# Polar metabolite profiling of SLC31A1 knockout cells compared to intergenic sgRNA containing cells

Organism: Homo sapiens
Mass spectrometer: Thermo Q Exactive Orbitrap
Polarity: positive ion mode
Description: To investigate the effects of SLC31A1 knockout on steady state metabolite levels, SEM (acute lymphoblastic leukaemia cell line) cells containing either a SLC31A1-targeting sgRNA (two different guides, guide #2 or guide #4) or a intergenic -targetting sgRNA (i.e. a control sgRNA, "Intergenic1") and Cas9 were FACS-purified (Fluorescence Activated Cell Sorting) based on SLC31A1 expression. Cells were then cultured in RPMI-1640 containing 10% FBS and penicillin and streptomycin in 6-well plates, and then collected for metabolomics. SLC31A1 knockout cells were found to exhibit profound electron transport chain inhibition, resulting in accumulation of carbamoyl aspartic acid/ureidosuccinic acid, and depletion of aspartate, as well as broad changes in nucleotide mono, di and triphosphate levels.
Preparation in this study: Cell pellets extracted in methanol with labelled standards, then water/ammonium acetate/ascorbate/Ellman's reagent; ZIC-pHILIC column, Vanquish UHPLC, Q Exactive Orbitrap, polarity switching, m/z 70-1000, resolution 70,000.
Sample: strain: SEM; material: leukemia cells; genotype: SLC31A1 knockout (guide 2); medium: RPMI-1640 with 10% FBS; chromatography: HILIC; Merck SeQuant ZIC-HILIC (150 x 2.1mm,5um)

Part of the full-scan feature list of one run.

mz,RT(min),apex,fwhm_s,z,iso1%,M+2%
286.092,6.91,1.5e5,20,-,-,-
275.076,6.91,1.5e5,7,-,-,-
262.092,6.91,1.4e5,27,-,-,-
153.055,6.91,1.4e5,10,-,-,-
317.086,6.91,1.3e5,10,-,-,-
182.045,6.91,1.3e5,13,-,-,-
373.074,6.91,1.2e5,5,-,-,-
113.071,6.91,1.2e5,52,-,-,-
209.056,6.91,1.2e5,9,-,-,-
254.066,6.91,1.2e5,12,-,-,-
240.050,6.91,1.2e5,16,-,-,-
151.039,6.91,1.1e5,8,-,-,-
169.049,6.91,1.1e5,12,-,-,-
314.087,6.91,1.1e5,16,-,-,-
357.080,6.91,1.0e5,12,-,-,-
353.047,6.91,9.8e4,7,-,-,-
170.129,6.91,9.6e4,57,-,-,-
111.044,6.91,9.6e4,22,-,-,-
297.059,6.91,9.5e4,7,-,-,-
346.113,6.91,9.5e4,16,-,-,-
208.060,6.91,9.4e4,15,-,-,-
199.060,6.93,1.0e6,9,1,10,-
148.060,6.93,6.5e5,10,-,-,-
148.097,6.93,6.0e5,13,-,-,-
200.055,6.93,5.4e5,12,-,-,-
142.050,6.93,4.1e5,43,-,-,-
205.082,6.93,3.9e5,10,-,-,-
227.063,6.93,3.9e5,10,-,-,-
260.076,6.93,3.8e5,9,-,-,-
252.108,6.93,3.8e5,9,-,-,-
170.045,6.93,3.2e5,10,-,-,-
331.065,6.93,3.0e5,9,-,-,-
119.016,6.93,2.8e5,8,-,-,-
149.071,6.93,2.7e5,8,-,-,-
170.081,6.93,2.6e5,9,-,-,-
242.066,6.93,2.5e5,14,-,-,-
230.066,6.93,2.4e5,15,-,-,-
229.082,6.93,2.2e5,23,-,-,-
98.024,6.93,2.2e5,8,-,-,-
113.023,6.93,2.1e5,12,-,-,-
273.037,6.93,2.0e5,12,-,-,-
181.049,6.93,2.0e5,9,-,-,-
256.081,6.93,1.9e5,10,-,-,-
315.070,6.93,1.8e5,12,-,-,-
212.056,6.93,1.7e5,13,-,-,-
188.092,6.93,1.7e5,13,-,-,-
246.097,6.93,1.6e5,36,-,-,-
158.027,6.93,1.6e5,15,-,-,-
290.087,6.93,1.4e5,16,-,-,-
391.025,6.93,1.4e5,5,-,-,-
114.055,6.93,1.4e5,21,-,-,-
194.045,6.93,1.3e5,6,-,-,-
156.029,6.93,1.2e5,12,-,-,-
209.044,6.93,1.2e5,7,-,-,-
256.092,6.93,1.1e5,6,-,-,-
238.071,6.93,1.1e5,8,-,-,-
289.103,6.93,9.8e4,13,-,-,-
140.034,6.95,3.8e5,15,-,-,-
188.055,6.95,3.3e5,9,-,-,-
305.086,6.95,2.4e5,10,-,-,-
156.077,6.95,1.9e5,12,-,-,-
116.034,6.95,1.9e5,9,-,-,-
113.000,6.95,1.6e5,8,-,-,-
180.102,6.95,1.3e5,73,-,-,-
140.047,6.95,1.2e5,7,-,-,-
158.058,6.95,1.2e5,9,-,-,-
209.018,6.95,1.2e5,7,-,-,-
252.049,6.95,9.9e4,16,-,-,-
146.045,6.95,9.7e4,27,-,-,-
130.086,6.97,5.0e5,16,-,-,-
166.072,6.97,3.2e5,16,-,-,-
131.034,6.97,3.1e5,9,-,-,-
228.098,6.97,1.9e5,12,-,-,-
183.076,6.97,1.5e5,30,-,-,-
268.081,6.97,1.3e5,16,-,-,-
187.060,6.97,1.1e5,23,-,-,-
284.033,6.99,2.5e5,12,-,-,-
261.121,6.99,2.4e5,10,-,-,-
129.102,6.99,2.1e5,15,-,-,-
212.178,6.99,1.4e5,26,-,-,-
204.142,6.99,1.3e5,13,-,-,-
169.097,6.99,1.1e5,17,-,-,-
173.117,6.99,1.1e5,23,-,-,-
186.124,7.01,1.4e5,23,-,-,-
150.076,7.01,1.0e5,10,-,-,-
261.144,7.03,5.5e5,10,-,-,-
190.071,7.03,4.1e5,21,-,-,-
132.065,7.03,3.0e5,24,-,-,-
202.119,7.03,2.0e5,20,-,-,-
136.061,7.03,1.8e5,31,-,-,-
112.039,7.03,1.8e5,21,-,-,-
272.076,7.03,1.6e5,24,-,-,-
379.086,7.03,1.3e5,20,-,-,-
180.087,7.03,1.3e5,57,-,-,-
197.056,7.03,1.3e5,13,-,-,-
118.050,7.03,9.6e4,22,-,-,-
194.048,7.05,6.2e5,37,-,-,-
128.071,7.05,3.0e5,14,-,-,-
304.102,7.05,2.2e5,17,-,-,-
401.068,7.05,1.3e5,15,-,-,-
